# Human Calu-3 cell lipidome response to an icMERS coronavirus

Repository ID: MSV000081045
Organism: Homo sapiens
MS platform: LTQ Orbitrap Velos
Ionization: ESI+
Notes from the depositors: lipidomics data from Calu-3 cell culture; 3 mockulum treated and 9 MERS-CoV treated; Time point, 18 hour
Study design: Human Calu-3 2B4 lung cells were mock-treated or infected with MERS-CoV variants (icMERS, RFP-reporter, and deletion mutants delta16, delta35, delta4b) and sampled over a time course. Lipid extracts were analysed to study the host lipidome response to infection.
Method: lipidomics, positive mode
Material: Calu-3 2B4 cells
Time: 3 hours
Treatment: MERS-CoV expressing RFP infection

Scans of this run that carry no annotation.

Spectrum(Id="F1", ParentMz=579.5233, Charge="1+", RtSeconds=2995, MZ=[123.040,135.013,136.016,137.045,149.147,151.098,163.051,165.176,221.195,239.226,240.210,247.199,248.224,265.255,266.231,267.213,321.286,322.285,323.287,504.568,505.515,561.585], height=[9,13,6,12,9,8,8,11,7,53,41,20,21,100,96,13,33,44,14,30,8,13])

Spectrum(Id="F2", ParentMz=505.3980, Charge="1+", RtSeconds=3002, MZ=[283.131,417.446,433.371,443.394,445.353,447.417,461.390,469.414,475.518,477.518,487.416,488.337,496.879,497.491], height=[4,4,5,3,8,6,6,4,3,5,100,29,12,3])

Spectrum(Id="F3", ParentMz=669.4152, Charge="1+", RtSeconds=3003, MZ=[250.159,251.310,264.308,283.227,295.219,340.087,483.490,488.505,489.597,491.588,506.555,507.604,575.394,579.691,593.571,609.575,611.446,613.459,627.580,650.668,651.568,652.420], height=[20,7,8,4,4,3,4,29,21,5,4,6,4,4,7,5,100,5,3,7,33,8])

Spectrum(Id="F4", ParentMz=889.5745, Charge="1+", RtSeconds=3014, MZ=[341.240,342.282,343.262,627.571,628.601,629.573,871.603], height=[3,5,4,21,34,100,4])

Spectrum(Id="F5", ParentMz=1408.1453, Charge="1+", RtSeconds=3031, MZ=[686.743,703.766,704.702,705.674,717.732,718.736,886.782,887.754,888.730], height=[3,82,100,25,4,4,52,77,22])

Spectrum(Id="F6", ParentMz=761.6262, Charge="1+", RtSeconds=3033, MZ=[183.989,184.957,519.338,576.691,663.478,701.756,702.695,703.726,743.703], height=[100,14,3,13,4,3,11,8,3])

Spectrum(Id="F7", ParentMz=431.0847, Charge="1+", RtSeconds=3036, MZ=[341.044,342.055,343.029,360.048,361.018], height=[18,23,100,3,15])

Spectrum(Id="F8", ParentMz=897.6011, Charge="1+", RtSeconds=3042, MZ=[208.187,283.050,313.182,358.232,400.413,411.933,591.391,623.979,637.734,703.584,712.624,713.601,714.429,755.893,810.480,811.420,821.729,838.198,839.826,862.749,879.541,880.933], height=[20,14,11,9,15,20,11,15,39,100,39,19,15,12,35,24,20,14,15,10,81,20])

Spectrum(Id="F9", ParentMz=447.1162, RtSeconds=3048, MZ=[147.066,149.023,149.045,151.042,326.984,341.019,342.017,343.016,359.029,360.030,361.026,431.086], height=[10,64,23,8,5,19,17,100,10,9,79,13])

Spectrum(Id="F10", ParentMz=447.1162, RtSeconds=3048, MZ=[85.065,99.023,141.039,289.060,307.168,343.041,431.072], height=[6,5,16,21,9,4,100])

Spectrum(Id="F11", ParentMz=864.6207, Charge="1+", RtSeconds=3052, MZ=[522.674,540.660,651.612,653.622,679.726,806.020,806.659,846.710], height=[5,11,7,100,14,3,28,22])

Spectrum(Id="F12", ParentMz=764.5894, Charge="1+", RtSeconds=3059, MZ=[184.001,577.586,578.640,579.593,623.579,666.533,706.634], height=[8,8,9,49,20,11,100])

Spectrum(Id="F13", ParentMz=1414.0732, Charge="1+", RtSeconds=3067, MZ=[706.769,707.640,708.592,720.685,721.670,722.637,889.706,890.718,1354.139], height=[100,97,21,13,16,4,5,7,4])

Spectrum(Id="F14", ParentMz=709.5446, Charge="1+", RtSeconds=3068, MZ=[125.000,184.073,185.077,186.078], height=[4,100,35,25])

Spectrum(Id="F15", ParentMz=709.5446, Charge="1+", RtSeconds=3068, MZ=[184.035,185.019,186.019], height=[100,36,23])

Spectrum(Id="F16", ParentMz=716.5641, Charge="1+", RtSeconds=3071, MZ=[183.964,536.564,554.623,574.729,575.528,619.628,658.545,698.575,699.625], height=[100,12,6,3,14,3,5,67,6])

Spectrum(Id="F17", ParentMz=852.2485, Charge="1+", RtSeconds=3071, MZ=[281.030,355.056,356.063,357.056,371.083,372.091,373.078,429.127,430.162,431.118,445.126,446.238,447.151,503.196,504.127,505.158,577.206,578.289,579.148,652.615,653.625,817.073], height=[7,33,16,23,12,6,8,6,5,7,8,7,9,6,4,10,4,4,7,7,18,100])

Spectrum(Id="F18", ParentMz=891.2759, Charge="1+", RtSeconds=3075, MZ=[628.674,631.731,634.567,683.573,705.878,706.701,707.649,708.624,728.581,729.580,745.701,750.530,756.584,803.705,805.594,828.339,831.524,832.650,833.391,846.688,872.647,873.679], height=[13,6,11,6,15,31,100,19,80,53,7,6,6,10,8,8,17,24,11,11,26,26])

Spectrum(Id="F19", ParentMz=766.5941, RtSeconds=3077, MZ=[184.015,583.523,624.713,625.598,668.557,707.541,708.582,749.581], height=[8,19,7,39,16,100,46,4])

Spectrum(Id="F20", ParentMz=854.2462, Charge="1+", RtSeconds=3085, MZ=[184.121,355.209,356.300,357.105,358.199,372.240,373.178,431.249,447.304,448.181,505.295,523.294,581.261,655.669,671.703,767.610,794.507,795.609,796.570,817.641,819.213,836.899], height=[6,10,12,18,9,8,11,7,12,6,6,6,6,20,11,8,11,49,6,8,100,7])

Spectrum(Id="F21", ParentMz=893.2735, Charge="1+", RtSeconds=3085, MZ=[345.107,386.178,447.505,486.509,549.952,632.642,633.578,707.731,708.687,729.534,772.596,810.633,811.709,833.857,834.746,835.696,844.593,848.270,861.444,874.515,875.867,876.794], height=[22,20,21,21,26,32,40,58,55,95,38,30,35,50,52,49,24,23,93,59,100,37])

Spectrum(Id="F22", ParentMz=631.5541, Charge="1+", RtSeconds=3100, MZ=[145.089,159.017,163.068,164.075,175.045,189.083,201.071,267.230,268.301,271.223,272.211,289.208,290.220,327.247,328.274,341.298,342.323,345.308,346.290,347.306,556.573,574.612], height=[12,9,18,9,11,11,10,19,18,17,17,28,25,10,10,10,12,66,100,19,21,11])

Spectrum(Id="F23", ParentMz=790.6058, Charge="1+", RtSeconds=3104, MZ=[183.997,604.622,605.594,649.577,732.582,733.255], height=[8,3,24,14,100,4])

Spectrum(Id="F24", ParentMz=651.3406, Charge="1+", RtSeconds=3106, MZ=[277.261,295.257,322.033,341.338,632.587,633.726,634.383], height=[13,100,50,6,7,22,84])

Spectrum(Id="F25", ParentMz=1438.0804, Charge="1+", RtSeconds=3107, MZ=[706.636,707.601,720.650,732.641,733.598,746.639,889.663,915.649,1379.053], height=[91,7,13,100,9,14,5,6,5])

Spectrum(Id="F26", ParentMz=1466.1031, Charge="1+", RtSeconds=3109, MZ=[732.699,733.666,734.635,746.681,747.685,748.661,915.745,916.739,917.760,1407.128], height=[61,100,53,9,15,8,3,6,4,5])

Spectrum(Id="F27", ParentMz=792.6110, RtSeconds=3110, MZ=[183.973,607.620,609.539,651.642,733.533,734.595,774.774], height=[9,8,6,10,50,100,3])

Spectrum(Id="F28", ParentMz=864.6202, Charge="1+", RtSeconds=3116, MZ=[522.636,540.580,651.698,653.636,678.957,679.660,702.736,763.699,782.869,805.822,806.659,846.755], height=[7,100,5,36,4,37,7,5,3,8,82,8])

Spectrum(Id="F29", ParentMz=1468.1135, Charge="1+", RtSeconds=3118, MZ=[125.000,184.073,185.077,186.078], height=[7,100,23,11])

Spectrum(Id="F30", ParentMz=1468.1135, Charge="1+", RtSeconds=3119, MZ=[732.618,733.653,734.622,735.612,736.593,746.619,747.638,748.631,749.623,750.622,917.685,918.675,919.666,1409.165], height=[27,81,100,80,29,3,11,12,11,5,7,6,4,7])
